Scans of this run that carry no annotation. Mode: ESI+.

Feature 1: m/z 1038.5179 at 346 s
large: 1017.413, 802.482, 801.482, 688.397, 587.354, 509.208, 474.265, 361.180, 120.080
medium: 914.577, 689.401, 565.747, 509.709, 464.685, 372.150, 368.190, 345.144, 243.109, 240.136, 201.122, 159.093, 138.053

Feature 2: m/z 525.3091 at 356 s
large: 384.289
medium: 385.296, 184.073, 105.069
small: 514.757, 495.243, 437.202, 317.662, 311.214, 261.021, 223.158, 216.975, 203.138, 190.969, 180.961, 173.156, 168.979, 168.106, 154.083, 128.080, 104.118, 97.044

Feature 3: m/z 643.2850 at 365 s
large: 283.018
medium: 643.289, 556.306, 538.286, 481.232, 476.334, 458.236, 386.274, 385.273, 362.285, 361.276, 337.272, 333.208, 284.020, 265.006, 201.128, 188.090, 145.102, 131.081, 129.104, 110.068, 109.101

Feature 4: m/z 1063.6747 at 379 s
large: 544.341, 520.341, 184.073
medium: 1063.674, 545.344, 521.344, 104.108
small: 546.347, 542.323, 526.331, 522.347, 502.330

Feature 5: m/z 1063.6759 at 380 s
large: 544.341, 520.340, 184.073
medium: 1063.674, 545.344, 542.323, 521.344, 104.108
small: 546.348, 543.326, 526.331, 522.347, 502.330, 483.249

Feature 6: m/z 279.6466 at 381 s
large: 190.963, 184.073
medium: 228.976, 216.980, 208.975, 198.966, 192.958, 185.075, 180.955, 172.955, 167.024, 166.064, 154.939, 149.009, 136.930, 131.000, 125.005, 112.993, 104.109
small: 246.988, 162.945, 135.925

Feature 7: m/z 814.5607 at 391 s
large: 518.322, 459.248, 184.074
medium: 519.329, 460.253, 104.106
small: 812.634, 811.609, 496.372, 496.340, 313.278, 186.078, 185.076

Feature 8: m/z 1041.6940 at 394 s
large: 546.358, 496.342, 184.073
medium: 1041.693, 547.361, 497.344, 104.108
small: 548.364, 544.339, 528.346, 518.325, 498.347, 478.332

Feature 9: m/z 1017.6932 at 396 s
large: 522.357, 496.342, 184.073
medium: 1017.691, 523.361, 497.345, 104.108
small: 498.345, 478.330, 185.077

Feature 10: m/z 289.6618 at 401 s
large: 256.005, 216.981, 190.964, 184.075
medium: 274.017, 270.970, 252.957, 240.101, 237.994, 232.952, 228.978, 214.943, 198.970, 196.930, 192.959, 181.028, 167.023, 162.946, 154.940, 149.014, 125.001, 104.108

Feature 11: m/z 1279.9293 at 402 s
large: 758.577, 522.359, 184.074
medium: 1279.928, 759.581, 523.362
small: 760.584, 185.077, 104.108

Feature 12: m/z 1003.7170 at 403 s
large: 522.358, 482.363
medium: 1003.716, 523.362, 483.367, 480.347, 184.074, 104.108
small: 484.369, 481.351

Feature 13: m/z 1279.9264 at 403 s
large: 758.575, 522.359, 184.074
medium: 1279.928, 759.578, 523.361
small: 760.580, 504.348, 185.076, 104.108

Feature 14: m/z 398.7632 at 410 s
large: 337.206
medium: 355.216, 339.224, 338.210, 331.216, 319.196, 163.019, 125.000
small: 332.212, 320.195, 313.205, 296.295, 216.985, 190.958, 184.070, 181.025, 179.023, 86.097

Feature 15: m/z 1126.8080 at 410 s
large: 781.562, 780.555
medium: 782.561, 722.483, 721.480, 597.486, 146.981
small: 723.480, 616.183, 598.494, 575.499, 532.341, 510.356, 473.270, 184.075, 164.994

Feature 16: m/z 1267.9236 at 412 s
large: 758.573, 510.357, 184.074
medium: 1267.923, 759.577, 511.362, 508.377
small: 1265.942, 760.581, 509.380, 185.077, 104.109

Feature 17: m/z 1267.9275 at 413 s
large: 758.573, 508.378, 184.073
medium: 1267.937, 1265.946, 759.578, 510.359, 509.380, 104.108
small: 760.583, 511.359, 185.077

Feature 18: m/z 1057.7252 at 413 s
large: 548.374, 509.382, 508.378, 184.073
medium: 1057.734, 1055.748, 780.555, 549.376, 511.361, 510.359, 104.108
small: 781.560, 758.577, 721.489, 570.351, 550.372, 531.368, 530.361, 512.367, 512.284

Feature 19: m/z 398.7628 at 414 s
large: 337.206, 319.196
medium: 355.217, 338.209, 331.214, 296.296, 184.074, 163.016, 124.999
small: 356.226, 339.216, 335.189, 320.198, 295.192, 283.264, 216.974, 98.985, 86.099

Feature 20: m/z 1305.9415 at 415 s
large: 758.572, 548.375, 184.073
medium: 1305.935, 781.561, 780.560, 759.584, 562.387, 549.373, 185.075, 104.109
small: 861.677, 830.576, 782.562, 760.587, 721.476, 598.485, 597.492, 550.389, 516.265, 479.337, 146.983

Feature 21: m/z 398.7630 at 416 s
large: 337.205
medium: 355.216, 338.209, 331.217, 319.194, 184.074, 163.015, 86.097
small: 356.220, 349.229, 320.198, 313.211, 296.296, 216.976, 181.027, 125.001, 110.979

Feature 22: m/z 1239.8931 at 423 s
large: 758.573, 184.073
medium: 759.577
small: 760.578, 185.077

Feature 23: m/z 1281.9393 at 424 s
large: 184.073
medium: 1281.939, 759.577, 758.573, 524.373
small: 760.581, 525.376, 185.077

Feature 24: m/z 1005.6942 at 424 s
large: 524.373, 184.074
medium: 525.375
small: 506.364, 185.080

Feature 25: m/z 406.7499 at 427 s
large: 337.206, 335.165, 333.155, 319.192, 184.073, 163.016, 125.000
medium: 355.218, 353.175, 351.169, 338.209, 336.171, 334.166, 331.220, 331.131, 237.986, 190.999, 189.004, 186.994, 181.027, 166.980, 86.098

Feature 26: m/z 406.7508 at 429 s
large: 337.206, 335.165, 334.169, 333.151, 319.194, 184.074, 163.015, 125.002
medium: 365.192, 355.219, 354.182, 353.178, 351.166, 338.211, 336.166, 331.144, 283.115, 281.108, 225.043, 181.028, 174.990, 153.019

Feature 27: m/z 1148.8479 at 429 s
large: 780.555, 184.074
medium: 782.559, 781.563, 759.577, 758.569, 722.491, 721.482, 598.493, 597.487, 575.508, 146.981
small: 760.598, 723.493, 622.405, 599.498, 576.508, 546.356, 524.370, 198.088, 185.076, 104.107

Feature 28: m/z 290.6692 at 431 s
large: 216.979, 184.074, 104.112
medium: 234.992, 228.978, 214.941, 210.973, 201.003, 198.969, 190.962, 180.959, 167.022, 166.064, 162.948, 154.942, 149.015, 125.000, 109.104, 86.096
small: 253.152, 163.017, 118.926

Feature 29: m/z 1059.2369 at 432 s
large: 546.356, 524.375
medium: 1048.747, 1047.740, 547.360, 525.379, 487.283, 184.074, 104.108
small: 548.363, 526.380, 506.365, 488.285

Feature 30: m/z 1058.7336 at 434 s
large: 547.362, 546.356, 524.374, 184.072
medium: 1047.740, 833.568, 798.592, 780.550, 758.569, 721.485, 597.479, 538.393, 525.384, 496.344, 489.291, 487.289, 104.110
small: 833.604, 781.565, 759.572, 649.526, 185.082

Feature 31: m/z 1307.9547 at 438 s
large: 758.574, 550.389, 184.074
medium: 1307.956, 759.576, 551.393
small: 760.580, 552.396, 185.077, 104.108

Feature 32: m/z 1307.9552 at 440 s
large: 758.573, 550.391, 184.074
medium: 1307.953, 759.578, 551.392
small: 780.555, 760.583, 552.399, 185.077, 104.108

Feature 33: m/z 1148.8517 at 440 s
large: 780.554, 758.572, 184.074
medium: 781.560, 759.577, 721.482, 597.486, 146.982
small: 782.565, 760.572, 722.481, 598.493, 185.078

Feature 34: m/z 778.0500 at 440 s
large: 721.482, 597.489, 575.508, 184.074, 146.982
medium: 722.489, 598.493, 576.509, 502.332, 478.332
small: 778.053, 503.335, 465.243, 239.238, 185.076, 164.994, 86.098

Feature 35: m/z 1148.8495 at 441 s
large: 780.553, 184.073
medium: 781.560, 759.575, 758.574, 722.483, 721.487, 597.492
small: 782.556, 760.576, 598.491, 575.513, 185.075, 146.981

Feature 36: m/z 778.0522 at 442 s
large: 721.483, 597.489, 575.506, 184.073, 146.982
medium: 722.487, 598.492, 576.509, 502.332, 478.332
small: 503.336, 465.239, 263.236, 239.236, 185.078, 164.992

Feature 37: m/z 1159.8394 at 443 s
large: 781.555, 780.556, 721.479
medium: 1157.828, 1157.325, 1156.829, 782.560, 778.545, 778.042, 758.570, 722.488, 598.490, 597.488, 575.506, 502.329, 478.331, 184.073, 146.982
small: 1158.326, 1156.329, 777.547, 503.341

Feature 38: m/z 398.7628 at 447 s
large: 337.205, 319.196
medium: 355.218, 338.207, 331.215, 184.073, 163.016, 124.998
small: 356.220, 320.197, 313.208, 295.197, 283.261, 216.981, 181.026

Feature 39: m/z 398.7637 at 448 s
large: 337.206, 319.196
medium: 355.216, 338.212, 331.217, 163.015, 124.999
small: 349.225, 341.203, 335.190, 320.199, 313.206, 296.299, 216.980, 184.076, 181.028, 180.957, 164.018, 86.100

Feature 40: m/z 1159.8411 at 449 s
large: 781.559, 780.556
medium: 1157.343, 1156.823, 782.564, 722.485, 721.480, 598.488, 597.486, 575.508, 502.334, 478.331, 184.073, 146.983
small: 1157.834, 1156.325, 778.049, 777.547, 758.569, 599.498, 503.337, 479.339

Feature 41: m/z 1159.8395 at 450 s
large: 781.558, 780.554
medium: 1157.331, 1156.827, 1156.330, 782.559, 722.480, 721.482, 598.487, 597.489, 502.334, 478.331, 184.073, 146.981
small: 1157.839, 779.045, 778.544, 778.041, 777.550, 599.500, 575.503, 503.333

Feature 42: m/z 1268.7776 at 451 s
large: 781.558, 780.556
medium: 782.561, 722.485, 721.482, 597.487, 146.982
small: 598.490, 575.506

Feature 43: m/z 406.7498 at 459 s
large: 337.205, 335.169, 334.165, 333.154, 319.200, 189.006, 184.074, 163.017, 124.999
medium: 355.217, 352.187, 351.164, 336.169, 331.139, 185.012, 181.024, 177.022, 174.989, 170.995, 157.015, 142.997, 86.099

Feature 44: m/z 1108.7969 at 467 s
large: 781.558, 780.554
medium: 782.561, 722.484, 721.481, 597.488, 146.982
small: 598.491, 575.505

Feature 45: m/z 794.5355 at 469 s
large: 735.461, 612.468, 611.467, 184.073
medium: 794.536, 737.473, 736.468, 613.469, 185.078, 162.954, 146.981
small: 791.576, 738.467, 733.509, 732.504, 731.504, 651.536, 589.512

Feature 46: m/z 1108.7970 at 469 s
large: 781.559, 780.556, 721.481
medium: 782.563, 722.487, 597.489, 575.508, 146.981
small: 778.047, 598.490, 576.503, 184.072

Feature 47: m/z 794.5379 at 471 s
large: 736.464, 735.461, 612.473, 611.467, 184.074
medium: 794.538, 737.464, 613.474, 146.982
small: 791.578, 738.463, 732.503, 162.954, 86.096

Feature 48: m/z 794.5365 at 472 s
large: 736.466, 735.463, 612.471, 611.467, 184.074
medium: 794.536, 737.463, 613.476, 146.982
small: 791.573, 738.453, 732.506, 589.507, 185.077, 162.956

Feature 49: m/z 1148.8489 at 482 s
large: 780.555, 758.574, 184.074
medium: 781.555, 759.576, 721.480, 597.488
small: 782.570, 760.587, 722.485, 598.497, 575.503, 185.075, 146.982

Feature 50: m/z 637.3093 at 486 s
large: 581.246, 525.183, 393.088, 337.025
medium: 637.309, 582.250, 526.186
small: 583.251, 469.119, 394.091, 338.029, 239.047, 147.117

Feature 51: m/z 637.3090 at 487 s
large: 581.245, 525.183, 393.088, 337.025
medium: 637.309, 582.250, 526.187, 469.120, 394.091, 147.117
small: 583.256, 338.028, 239.048

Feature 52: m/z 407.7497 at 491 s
large: 337.206, 335.170, 334.172, 333.147, 225.045, 199.024, 191.003, 189.006, 185.011, 184.073, 177.021, 174.990, 170.996, 165.027, 163.016, 125.000
medium: 327.161, 239.059, 190.005, 182.994, 131.001, 123.116

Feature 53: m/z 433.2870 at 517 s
large: 419.256, 191.004, 184.074, 163.015, 125.000
medium: 420.261, 211.018, 209.010, 203.039, 189.009, 186.992, 185.076, 181.025, 174.994, 170.996, 169.017, 168.994, 164.019, 153.990, 143.000, 140.984, 86.098

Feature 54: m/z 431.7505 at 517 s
large: 184.073, 163.015
medium: 419.256, 283.261, 239.237, 211.005, 209.010, 195.029, 191.000, 189.005, 185.009, 181.022, 176.986, 174.989, 168.980, 166.996, 161.014, 157.016, 153.993, 140.986, 128.985, 125.002

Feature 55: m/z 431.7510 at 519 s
large: 209.011, 184.073, 163.016, 140.985
medium: 429.280, 419.257, 215.018, 211.021, 201.017, 189.005, 181.023, 177.016, 174.990, 170.996, 167.000, 165.001, 157.016, 143.004, 142.980, 137.001, 125.002, 86.097

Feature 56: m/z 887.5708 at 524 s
large: 628.544, 627.538, 341.306
medium: 629.539, 626.527, 625.511, 342.312, 269.228, 203.182, 184.075
small: 395.319, 343.260, 339.285, 287.236, 267.265, 189.162, 159.117, 133.104, 131.084, 123.117, 120.087, 109.100

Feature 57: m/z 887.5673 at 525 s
large: 628.542, 627.536, 341.304, 184.074
medium: 342.308, 269.227, 203.179
small: 828.555, 629.551, 626.525, 625.522, 340.299, 339.289, 288.242, 267.267, 185.077, 171.116, 155.012, 147.116, 131.085, 119.086, 109.101

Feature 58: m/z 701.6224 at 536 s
large: 401.355, 384.327, 184.073
medium: 665.603, 385.330, 369.352, 355.301, 335.218
small: 666.594, 562.526, 561.521, 402.357, 370.360, 367.302, 185.077, 156.138, 105.068

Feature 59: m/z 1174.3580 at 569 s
large: 782.572, 184.073
medium: 806.572, 805.559, 804.560, 784.588, 783.572, 761.589, 760.591, 185.078, 146.982
small: 832.583, 807.576, 785.590, 747.499, 747.474, 745.479, 724.521, 723.487, 622.495, 621.493, 599.503

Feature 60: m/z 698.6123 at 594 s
large: 370.355, 369.352, 333.204, 184.074
medium: 257.230, 243.211, 215.180, 189.166, 175.146, 161.131, 147.118
small: 287.275, 273.256, 259.242, 245.225, 219.211, 203.179, 135.117, 133.104, 124.998, 123.119, 109.102

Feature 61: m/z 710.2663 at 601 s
large: 669.238, 668.242, 667.240
medium: 685.248, 671.220, 670.239, 651.205
small: 708.260, 667.733, 653.203, 652.210, 611.178, 435.122, 433.119, 363.175, 333.064, 184.074

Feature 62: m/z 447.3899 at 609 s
large: 165.090, 163.073
medium: 447.385, 445.309, 445.283, 430.369, 429.374, 417.373, 181.087, 166.095, 137.059, 135.078, 109.065, 82.986
small: 212.181, 201.087, 182.077, 177.129, 153.087, 153.051, 139.081, 107.068

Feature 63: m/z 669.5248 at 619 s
large: 669.526, 301.177
medium: 302.184

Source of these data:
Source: Mus musculus
MS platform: impact
Health: colorectal cancer
Method: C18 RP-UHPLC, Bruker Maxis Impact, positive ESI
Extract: methanol-water (1:1)
Material: caecum tissue
Dataset: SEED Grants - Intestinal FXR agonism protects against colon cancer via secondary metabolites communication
